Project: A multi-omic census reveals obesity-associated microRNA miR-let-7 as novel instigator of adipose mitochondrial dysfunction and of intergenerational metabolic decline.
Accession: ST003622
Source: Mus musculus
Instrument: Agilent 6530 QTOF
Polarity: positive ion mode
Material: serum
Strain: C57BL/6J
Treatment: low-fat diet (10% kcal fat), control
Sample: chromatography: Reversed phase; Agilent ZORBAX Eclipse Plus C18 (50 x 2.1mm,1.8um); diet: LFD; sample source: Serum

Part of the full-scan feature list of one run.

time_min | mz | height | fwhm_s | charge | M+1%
0.87 | 64.017 | 5.0e4 | 2 | - | -
0.87 | 164.921 | 3.2e4 | 2 | - | -
0.88 | 708.820 | 8.5e3 | 2 | - | -
0.88 | 776.806 | 7.3e3 | 2 | - | -
0.88 | 844.792 | 6.4e3 | 1 | - | -
0.88 | 912.781 | 5.8e3 | 2 | - | -
0.89 | 226.952 | 1.3e5 | 2 | 1 | 3
0.89 | 90.977 | 5.4e4 | 2 | - | -
0.89 | 158.964 | 4.3e4 | 2 | - | -
0.89 | 362.926 | 2.7e4 | 2 | 1 | 6
0.89 | 430.913 | 2.5e4 | 1 | - | -
0.89 | 498.902 | 1.8e4 | 1 | - | -
0.89 | 242.925 | 1.5e4 | 2 | - | -
0.89 | 566.888 | 1.5e4 | 1 | - | -
0.89 | 294.939 | 1.4e4 | 3 | - | -
0.89 | 634.875 | 1.2e4 | 1 | - | -
0.89 | 702.862 | 1.1e4 | 1 | - | -
0.89 | 770.850 | 9.3e3 | 1 | - | -
0.89 | 838.837 | 8.8e3 | 1 | - | -
0.89 | 974.806 | 4.5e3 | 1 | - | -
0.89 | 446.887 | 4.4e3 | 1 | - | -
0.90 | 352.898 | 1.0e4 | 1 | - | -
0.90 | 420.885 | 8.1e3 | 1 | - | -
0.90 | 216.923 | 3.8e4 | 2 | 1 | 3
0.91 | 80.948 | 1.6e4 | 14 | - | -
0.91 | 208.891 | 5.9e3 | 3 | - | -
0.91 | 82.945 | 5.5e3 | 13 | - | -
0.91 | 206.895 | 8.6e3 | 3 | - | -
0.94 | 280.093 | 1.6e4 | 2 | 1 | 9
0.94 | 296.067 | 7.1e3 | 2 | - | -
0.95 | 128.068 | 1.7e4 | 2 | 1 | 6
0.95 | 96.922 | 5.5e3 | 12 | - | -
0.95 | 104.107 | 2.5e5 | 2 | 1 | 6
0.95 | 106.087 | 6.1e4 | 2 | 1 | 5
0.95 | 219.027 | 2.9e4 | 3 | - | -
0.95 | 169.059 | 1.5e4 | 2 | - | -
0.95 | 175.119 | 1.0e4 | 2 | - | -
0.95 | 196.866 | 5.0e3 | 9 | - | -
0.95 | 198.862 | 4.7e3 | 9 | - | -
0.95 | 256.822 | 4.6e3 | 9 | - | -
0.96 | 203.053 | 3.3e5 | 3 | 1 | 7
0.96 | 383.116 | 6.6e4 | 3 | 1 | 13
0.96 | 147.077 | 3.3e4 | 2 | - | -
0.96 | 120.066 | 1.0e4 | 2 | - | -
0.96 | 130.051 | 9.0e3 | 2 | - | -
0.96 | 378.925 | 4.6e3 | 4 | - | -
0.96 | 376.929 | 4.5e3 | 2 | - | -
0.96 | 494.841 | 4.5e3 | 5 | - | -
0.96 | 156.043 | 1.5e4 | 3 | - | -
0.96 | 318.969 | 8.2e3 | 5 | - | -
0.96 | 261.014 | 7.7e3 | 3 | - | -
0.96 | 198.087 | 6.1e3 | 2 | 1 | 11
0.96 | 145.049 | 6.1e3 | 2 | - | -
0.96 | 245.075 | 5.5e3 | 3 | - | -
0.96 | 320.968 | 5.3e3 | 3 | - | -
0.96 | 176.104 | 5.2e3 | 2 | - | -
0.96 | 221.185 | 4.6e3 | 2 | - | -
0.97 | 140.068 | 6.1e4 | 3 | 1 | 8
0.98 | 162.113 | 2.0e5 | 4 | 1 | 8
0.98 | 184.094 | 1.7e4 | 3 | 1 | 9
0.98 | 193.154 | 1.4e4 | 2 | 1 | 13
0.98 | 151.144 | 1.2e4 | 2 | 1 | 7
0.98 | 257.147 | 9.4e3 | 3 | 1 | 15
0.98 | 223.093 | 9.3e3 | 3 | - | -
0.98 | 241.103 | 6.7e3 | 3 | - | -
0.99 | 61.041 | 2.3e5 | 3 | 1 | 2
0.99 | 279.191 | 7.1e3 | 3 | 1 | 19
0.99 | 121.070 | 6.3e4 | 2 | - | -
0.99 | 203.149 | 2.5e4 | 3 | 1 | 9
0.99 | 136.048 | 1.2e4 | 3 | - | -
0.99 | 114.066 | 1.1e4 | 3 | - | -
0.99 | 83.022 | 6.2e3 | 4 | - | -
1.00 | 118.086 | 5.9e4 | 7 | 1 | 7
1.00 | 164.093 | 1.8e4 | 3 | 1 | 8
1.00 | 281.171 | 1.2e4 | 2 | 1 | 12
1.00 | 249.156 | 4.4e4 | 3 | 1 | 12
1.00 | 154.059 | 2.8e4 | 2 | 1 | 5
1.00 | 170.033 | 1.0e4 | 3 | - | -
1.01 | 132.077 | 2.0e5 | 3 | 1 | 5
1.01 | 263.147 | 6.0e3 | 2 | 1 | 17
1.01 | 271.139 | 5.7e3 | 2 | - | -
1.02 | 116.071 | 7.6e4 | 3 | 1 | 7
1.02 | 146.118 | 4.5e4 | 2 | - | -
1.02 | 147.114 | 5.8e3 | 3 | - | -
1.04 | 257.075 | 1.0e4 | 3 | - | -
1.04 | 187.058 | 6.0e3 | 3 | - | -
1.05 | 249.148 | 2.3e4 | 2 | 1 | 14
1.05 | 144.066 | 4.7e3 | 4 | - | -
1.05 | 265.139 | 5.4e3 | 2 | 1 | 19
1.06 | 141.066 | 7.3e3 | 3 | - | -
1.06 | 116.104 | 1.3e4 | 2 | - | -
1.06 | 176.164 | 5.5e3 | 3 | - | -
1.06 | 180.123 | 5.3e3 | 3 | 1 | 15
1.07 | 190.144 | 5.0e3 | 3 | 1 | 22
1.07 | 164.922 | 6.6e3 | 13 | - | -
1.07 | 231.047 | 4.4e3 | 3 | - | -
1.10 | 64.017 | 2.8e4 | 20 | - | -
1.10 | 370.053 | 1.3e4 | 3 | - | -
1.10 | 392.034 | 7.9e3 | 3 | 1 | 17
1.11 | 348.071 | 1.7e4 | 4 | - | -
1.11 | 106.087 | 3.4e4 | 6 | 1 | 5
1.11 | 229.119 | 6.7e3 | 3 | 1 | 15
1.13 | 266.075 | 9.9e3 | 2 | 1 | 14
1.13 | 244.093 | 9.4e3 | 3 | - | -
1.13 | 112.051 | 8.8e3 | 2 | - | -
1.14 | 203.139 | 4.9e3 | 2 | - | -
1.16 | 142.941 | 5.4e3 | 18 | - | -
1.16 | 178.993 | 2.2e4 | 3 | 1 | 6
1.16 | 200.975 | 6.9e3 | 4 | 1 | 7
1.17 | 132.987 | 1.1e4 | 3 | 1 | 4
1.17 | 160.134 | 4.2e5 | 2 | 1 | 8
1.17 | 364.065 | 7.7e3 | 4 | - | -
1.18 | 386.046 | 5.9e3 | 4 | 1 | 24
1.20 | 219.097 | 4.4e3 | 3 | 1 | 22
1.21 | 118.087 | 1.0e6 | 3 | 1 | 6
1.21 | 72.082 | 2.7e5 | 3 | 1 | 4
1.21 | 162.051 | 7.5e3 | 2 | 1 | 12
1.21 | 149.092 | 9.3e3 | 4 | - | -
1.21 | 140.068 | 5.1e3 | 4 | - | -
1.22 | 171.074 | 1.0e4 | 4 | - | -
1.22 | 130.086 | 2.4e4 | 3 | 1 | 7
1.22 | 148.096 | 7.2e3 | 3 | - | -
1.23 | 267.059 | 7.9e3 | 4 | - | -
1.24 | 134.081 | 3.4e4 | 4 | 1 | 6
1.24 | 162.112 | 1.3e4 | 7 | - | -
1.24 | 190.993 | 1.3e4 | 5 | - | -
1.25 | 156.063 | 7.6e4 | 4 | 1 | 7
1.25 | 106.086 | 1.9e4 | 7 | 1 | 6
1.25 | 115.051 | 6.5e3 | 4 | - | -
1.26 | 155.043 | 2.4e4 | 3 | - | -
1.26 | 133.061 | 1.7e4 | 4 | - | -
1.26 | 280.139 | 1.7e4 | 4 | 1 | 13
1.27 | 302.121 | 5.2e3 | 3 | - | -
1.27 | 455.188 | 2.9e4 | 2 | 1 | 24
1.27 | 250.080 | 5.9e3 | 3 | - | -
1.27 | 262.129 | 5.0e3 | 3 | - | -
1.28 | 112.051 | 2.4e4 | 3 | 1 | 6
1.28 | 139.050 | 1.4e4 | 2 | - | -
1.28 | 228.098 | 8.4e3 | 3 | 1 | 13
1.29 | 211.069 | 5.5e3 | 4 | - | -
1.29 | 314.124 | 8.8e3 | 2 | 1 | 16
1.30 | 168.066 | 2.0e4 | 2 | - | -
1.31 | 150.055 | 9.0e3 | 2 | - | -
1.31 | 192.159 | 1.6e4 | 2 | 1 | 11
1.31 | 118.049 | 8.1e3 | 2 | 1 | 7
1.31 | 76.040 | 7.4e3 | 2 | - | -
1.31 | 162.014 | 6.7e3 | 3 | 1 | 10
1.31 | 140.032 | 4.3e3 | 2 | - | -
1.33 | 407.239 | 2.6e4 | 1 | 1 | 18
1.33 | 123.080 | 1.1e4 | 1 | - | -
1.33 | 226.106 | 9.6e3 | 2 | 1 | 11
1.33 | 213.000 | 7.0e3 | 2 | - | -
1.33 | 403.011 | 4.8e3 | 2 | - | -
1.34 | 204.124 | 1.3e6 | 2 | 1 | 10
1.34 | 145.049 | 7.1e3 | 2 | - | -
1.34 | 381.028 | 6.9e3 | 2 | - | -
1.34 | 85.029 | 6.1e3 | 2 | - | -
1.34 | 169.036 | 1.5e5 | 2 | 1 | 7
1.34 | 191.018 | 8.8e3 | 2 | 1 | 9
1.35 | 253.046 | 1.2e4 | 2 | 1 | 8
1.35 | 330.018 | 1.2e4 | 2 | - | -
1.35 | 157.010 | 9.5e3 | 2 | - | -
1.37 | 556.137 | 9.3e3 | 2 | 1 | 29
1.37 | 182.043 | 6.8e3 | 2 | - | -
1.37 | 135.004 | 1.9e4 | 2 | - | -
1.37 | 278.574 | 1.2e4 | 3 | 2 | 27
1.38 | 150.059 | 3.7e5 | 2 | 1 | 6
1.38 | 133.032 | 4.2e4 | 2 | 1 | 7
1.38 | 104.054 | 2.4e4 | 2 | 1 | 7
1.38 | 205.030 | 1.0e4 | 2 | - | -
1.38 | 56.050 | 7.3e3 | 2 | - | -
1.38 | 194.023 | 5.6e3 | 2 | - | -
1.38 | 102.055 | 5.1e3 | 2 | - | -
1.38 | 104.105 | 4.5e3 | 5 | - | -
1.38 | 137.046 | 2.8e4 | 2 | 1 | 8
1.38 | 159.028 | 1.8e4 | 2 | - | -
1.38 | 113.021 | 1.1e4 | 3 | - | -
1.38 | 91.039 | 5.0e3 | 2 | - | -
1.39 | 172.041 | 4.6e3 | 3 | - | -
1.39 | 184.058 | 2.3e4 | 2 | - | -
1.40 | 116.070 | 1.3e4 | 2 | - | -
1.40 | 144.066 | 5.7e3 | 2 | - | -
1.40 | 451.008 | 4.5e3 | 4 | 1 | 18
1.40 | 162.076 | 1.4e4 | 3 | - | -
1.40 | 162.107 | 6.9e3 | 3 | - | -
1.41 | 229.155 | 8.8e4 | 2 | 1 | 12
1.41 | 643.032 | 4.9e3 | 3 | - | -
1.42 | 215.017 | 5.1e5 | 2 | 1 | 7
1.42 | 210.061 | 3.9e4 | 2 | 1 | 10
1.42 | 129.018 | 2.7e4 | 2 | - | -
1.42 | 230.991 | 2.4e4 | 3 | 1 | 10
1.42 | 409.020 | 2.4e4 | 3 | 1 | 14
1.42 | 175.023 | 2.2e4 | 2 | - | -
1.42 | 429.025 | 1.5e4 | 3 | 1 | 16
1.42 | 407.041 | 1.4e4 | 2 | 1 | 21
1.42 | 147.076 | 1.4e4 | 3 | - | -
1.42 | 193.035 | 1.3e4 | 2 | 1 | 8
1.42 | 224.149 | 1.0e4 | 2 | - | -
1.42 | 287.980 | 9.3e3 | 4 | 1 | 17
1.42 | 139.002 | 7.9e3 | 2 | - | -
1.42 | 437.975 | 6.1e3 | 3 | - | -
1.42 | 114.065 | 4.9e3 | 10 | - | -
1.42 | 438.980 | 1.8e4 | 3 | 1 | 18
1.42 | 312.112 | 1.6e4 | 3 | 1 | 19
1.42 | 132.077 | 1.3e4 | 4 | - | -
1.42 | 147.029 | 1.2e4 | 3 | - | -
1.42 | 615.035 | 7.6e3 | 3 | 1 | 25
1.42 | 314.088 | 7.4e3 | 2 | 1 | 13
1.42 | 157.013 | 7.1e3 | 3 | - | -
1.43 | 106.086 | 1.3e4 | 5 | - | -
1.43 | 193.117 | 5.1e3 | 2 | 1 | 24
1.43 | 212.007 | 4.6e3 | 2 | 2 | 18
1.44 | 236.999 | 1.8e4 | 5 | - | -
1.44 | 162.110 | 4.7e3 | 12 | 1 | 15
1.44 | 290.135 | 1.7e4 | 2 | 1 | 17
1.45 | 198.038 | 4.6e3 | 2 | - | -
1.46 | 129.051 | 1.1e4 | 2 | - | -
1.47 | 135.003 | 6.0e3 | 3 | - | -
1.47 | 218.139 | 5.1e3 | 2 | 1 | 16
1.47 | 385.129 | 4.7e3 | 2 | 1 | 19
1.48 | 248.150 | 4.9e4 | 2 | 1 | 13
1.49 | 307.085 | 1.7e5 | 2 | 2 | 27
1.49 | 613.160 | 1.4e5 | 2 | 1 | 25
1.49 | 635.141 | 2.7e4 | 3 | 1 | 26
1.49 | 667.077 | 5.3e3 | 3 | 1 | 33
1.49 | 126.065 | 4.8e3 | 2 | - | -
1.49 | 484.116 | 4.4e3 | 3 | 1 | 26
1.50 | 262.129 | 8.4e3 | 2 | - | -
1.50 | 202.119 | 7.2e3 | 6 | 1 | 17
1.50 | 233.114 | 6.1e3 | 3 | - | -
1.51 | 153.041 | 3.0e4 | 3 | - | -
1.52 | 130.050 | 1.6e5 | 2 | 1 | 6
1.52 | 259.093 | 1.1e4 | 2 | 1 | 13
1.52 | 152.032 | 8.2e3 | 2 | - | -
1.52 | 84.045 | 5.1e3 | 3 | - | -
1.53 | 184.058 | 8.1e3 | 3 | - | -
1.53 | 263.125 | 5.0e3 | 3 | 1 | 19
1.54 | 162.076 | 6.1e3 | 3 | - | -
1.58 | 154.048 | 9.4e3 | 3 | - | -
1.58 | 132.074 | 5.7e3 | 4 | - | -
1.58 | 114.064 | 5.5e3 | 10 | - | -
1.58 | 203.053 | 4.6e3 | 14 | - | -
1.60 | 208.154 | 5.4e3 | 3 | - | -
1.60 | 113.035 | 3.8e4 | 3 | - | -
1.60 | 267.059 | 7.5e3 | 2 | - | -
1.61 | 245.077 | 1.9e4 | 3 | 1 | 13
1.61 | 87.044 | 4.6e3 | 3 | - | -
1.62 | 190.071 | 5.2e3 | 3 | - | -
1.63 | 248.150 | 7.1e4 | 2 | 1 | 13
1.63 | 212.053 | 5.4e3 | 3 | - | -
1.65 | 204.130 | 2.8e4 | 3 | 1 | 12
1.66 | 339.156 | 1.4e5 | 3 | 1 | 18
1.66 | 361.137 | 4.3e3 | 4 | 1 | 18
1.68 | 261.144 | 9.3e3 | 3 | 1 | 17
1.68 | 261.145 | 9.6e3 | 3 | - | -
1.69 | 182.082 | 7.1e5 | 3 | 1 | 10
1.69 | 165.055 | 8.2e4 | 3 | 1 | 9
1.69 | 136.076 | 6.6e4 | 3 | 1 | 10
1.69 | 123.044 | 1.8e4 | 3 | - | -
1.69 | 119.050 | 8.2e3 | 3 | - | -
1.70 | 204.063 | 7.6e3 | 3 | - | -
1.72 | 248.150 | 3.1e4 | 3 | 1 | 13
1.76 | 182.985 | 4.9e3 | 17 | - | -
1.76 | 141.959 | 8.8e3 | 17 | - | -
1.76 | 100.076 | 7.5e3 | 18 | 1 | 12
1.76 | 158.003 | 5.5e3 | 16 | - | -
1.77 | 189.074 | 4.5e3 | 4 | - | -
1.81 | 132.102 | 1.3e6 | 3 | 1 | 7
1.81 | 86.097 | 2.6e5 | 3 | 1 | 6
1.81 | 261.020 | 5.6e3 | 4 | - | -
1.82 | 162.998 | 9.7e3 | 4 | - | -
1.82 | 275.008 | 6.0e3 | 3 | - | -
1.83 | 101.024 | 2.4e4 | 3 | 1 | 6
1.83 | 213.980 | 1.4e4 | 4 | - | -
1.84 | 279.030 | 8.3e3 | 4 | 1 | 12
1.86 | 147.077 | 7.1e3 | 3 | - | -
1.87 | 339.156 | 9.2e4 | 3 | 1 | 18
1.87 | 169.058 | 6.2e3 | 3 | - | -
1.87 | 294.155 | 1.5e4 | 3 | 1 | 15
1.87 | 100.076 | 6.9e3 | 4 | - | -
1.90 | 268.105 | 2.6e5 | 3 | 1 | 12
1.90 | 136.062 | 2.3e4 | 3 | 1 | 7
1.90 | 290.087 | 4.9e3 | 3 | - | -
1.91 | 241.026 | 4.9e3 | 4 | 1 | 13
1.91 | 337.107 | 1.3e4 | 3 | 1 | 21
1.91 | 200.001 | 6.5e3 | 4 | 1 | 16
1.92 | 87.045 | 2.4e4 | 3 | 1 | 6
1.92 | 233.061 | 1.5e4 | 4 | 1 | 12
1.92 | 127.037 | 7.3e3 | 3 | 1 | 7
1.92 | 247.049 | 5.5e3 | 2 | 1 | 13
1.92 | 105.055 | 5.0e3 | 3 | - | -
1.92 | 149.019 | 1.4e4 | 4 | - | -
1.98 | 132.102 | 1.8e6 | 3 | 1 | 7
1.98 | 86.097 | 3.2e5 | 3 | 1 | 6
2.04 | 294.155 | 1.5e4 | 6 | 1 | 16
2.08 | 275.089 | 2.0e4 | 3 | 1 | 9
2.09 | 297.072 | 2.4e4 | 3 | 1 | 9
2.09 | 252.145 | 5.2e3 | 3 | 1 | 13
2.09 | 319.054 | 1.2e4 | 3 | - | -
2.09 | 87.044 | 5.2e3 | 3 | - | -
2.12 | 306.081 | 6.1e3 | 3 | - | -
2.12 | 284.099 | 1.9e4 | 3 | 1 | 16
2.12 | 175.047 | 1.3e4 | 3 | - | -
2.12 | 152.057 | 8.8e3 | 3 | - | -
2.14 | 137.046 | 2.4e4 | 3 | 1 | 7
2.14 | 269.089 | 1.1e4 | 3 | 1 | 17
2.14 | 559.150 | 4.7e3 | 2 | 1 | 29
2.15 | 291.071 | 1.7e4 | 4 | 1 | 13
2.15 | 307.045 | 4.8e3 | 3 | - | -
2.15 | 276.144 | 6.2e3 | 4 | - | -
2.17 | 106.086 | 6.2e3 | 26 | - | -
2.22 | 140.068 | 5.6e3 | 22 | 1 | 9
2.26 | 218.139 | 1.2e5 | 3 | 1 | 12
2.32 | 229.155 | 6.5e3 | 3 | 1 | 15
2.33 | 348.177 | 4.0e4 | 3 | 1 | 17
2.44 | 189.103 | 9.4e3 | 3 | 1 | 16
2.50 | 294.017 | 8.0e3 | 4 | 1 | 7
2.51 | 268.175 | 6.5e3 | 3 | 1 | 14
2.54 | 144.065 | 5.3e3 | 3 | - | -
2.54 | 187.058 | 2.1e4 | 3 | 1 | 8
2.54 | 165.076 | 1.1e4 | 3 | - | -
2.54 | 182.102 | 9.0e3 | 3 | - | -
2.55 | 102.013 | 4.5e3 | 67 | - | -
2.56 | 151.096 | 7.2e4 | 3 | 1 | 8
2.56 | 168.123 | 2.3e4 | 3 | 1 | 8
2.56 | 89.060 | 6.7e3 | 3 | - | -
2.56 | 173.079 | 1.4e5 | 4 | 1 | 7
2.56 | 189.053 | 6.6e3 | 5 | 1 | 15
2.59 | 262.165 | 8.7e3 | 3 | - | -
2.71 | 415.119 | 6.6e3 | 9 | 1 | 28
2.71 | 353.197 | 1.1e4 | 4 | 1 | 28
2.72 | 160.076 | 1.9e5 | 4 | 1 | 11
2.72 | 121.051 | 2.0e5 | 41 | 1 | 7
2.72 | 177.103 | 1.7e5 | 4 | 1 | 11
2.72 | 143.036 | 1.2e4 | 66 | - | -
2.72 | 118.086 | 6.9e3 | 31 | - | -
2.84 | 125.986 | 4.4e3 | 116 | - | -
2.92 | 115.039 | 4.6e3 | 3 | - | -
2.94 | 339.155 | 7.1e3 | 13 | 1 | 22
2.95 | 122.094 | 6.5e3 | 5 | 1 | 10
2.98 | 106.086 | 4.8e3 | 44 | - | -
3.03 | 285.083 | 6.1e3 | 4 | 1 | 12
3.13 | 189.102 | 1.1e4 | 4 | - | -
3.17 | 141.958 | 1.6e4 | 103 | - | -
3.19 | 182.985 | 8.4e3 | 109 | - | -
3.29 | 922.010 | 5.1e4 | 205 | - | -
3.29 | 247.129 | 2.3e4 | 3 | 1 | 12
3.31 | 144.065 | 1.3e4 | 4 | - | -
3.33 | 158.003 | 8.6e3 | 98 | - | -
3.36 | 320.097 | 4.6e3 | 3 | - | -
3.36 | 209.092 | 1.2e4 | 3 | 1 | 14
3.37 | 923.012 | 1.1e4 | 204 | - | -
3.41 | 279.101 | 7.6e3 | 3 | 1 | 18
3.41 | 367.149 | 4.8e3 | 3 | 1 | 17
3.42 | 233.100 | 5.3e3 | 5 | - | -
3.46 | 505.224 | 5.3e3 | 2 | 1 | 21
3.50 | 166.087 | 1.4e6 | 3 | 1 | 10
3.50 | 120.081 | 2.8e5 | 3 | - | -
3.50 | 103.055 | 1.9e4 | 3 | 1 | 10
3.50 | 149.060 | 8.8e3 | 3 | 1 | 11
3.50 | 188.068 | 4.3e3 | 3 | - | -
3.50 | 131.049 | 1.1e4 | 3 | 1 | 11
3.50 | 77.039 | 7.9e3 | 3 | 1 | 10
3.50 | 107.050 | 7.6e3 | 3 | 1 | 9
3.58 | 406.712 | 7.9e4 | 2 | 2 | 41
3.58 | 146.081 | 6.0e4 | 2 | 1 | 7
3.58 | 76.040 | 2.4e4 | 2 | - | -
3.58 | 812.413 | 1.7e4 | 2 | 1 | 35
3.58 | 407.712 | 1.0e4 | 3 | - | -
3.58 | 357.069 | 6.0e3 | 2 | - | -
3.58 | 168.064 | 5.0e3 | 2 | - | -
3.58 | 328.139 | 4.5e3 | 7 | 1 | 25
3.58 | 319.115 | 7.0e4 | 2 | 1 | 12
3.58 | 341.097 | 4.1e4 | 2 | 1 | 13
3.58 | 127.050 | 2.3e4 | 2 | - | -
3.58 | 363.078 | 1.8e4 | 2 | 1 | 11
3.58 | 243.097 | 4.5e3 | 2 | 1 | 21
3.62 | 296.170 | 7.3e3 | 2 | - | -
3.63 | 308.033 | 6.3e4 | 2 | 1 | 7
3.63 | 330.015 | 1.4e4 | 2 | 1 | 11
3.63 | 198.074 | 5.6e3 | 3 | - | -
3.64 | 140.068 | 4.6e3 | 14 | - | -
3.65 | 178.122 | 5.2e3 | 10 | 1 | 20
3.67 | 231.085 | 1.2e4 | 2 | 1 | 8
3.67 | 290.160 | 9.1e3 | 2 | - | -
3.67 | 312.201 | 5.8e3 | 2 | - | -
3.68 | 89.507 | 6.6e3 | 31 | - | -
3.69 | 311.124 | 2.8e4 | 2 | 1 | 19
3.71 | 201.074 | 6.0e3 | 2 | - | -
3.75 | 302.121 | 1.6e4 | 1 | 1 | 14
3.76 | 384.115 | 1.9e4 | 2 | - | -
3.77 | 133.087 | 4.6e3 | 2 | - | -
3.77 | 217.105 | 4.0e5 | 2 | 1 | 9
3.77 | 195.123 | 2.9e5 | 2 | 1 | 8
3.77 | 212.149 | 3.4e4 | 2 | 1 | 9
3.77 | 233.079 | 1.4e4 | 2 | 1 | 12
3.78 | 220.118 | 2.2e4 | 2 | 1 | 10
3.79 | 231.084 | 1.0e5 | 2 | 1 | 10
3.79 | 209.102 | 7.0e4 | 2 | 1 | 9
3.79 | 226.129 | 1.3e4 | 2 | 1 | 11
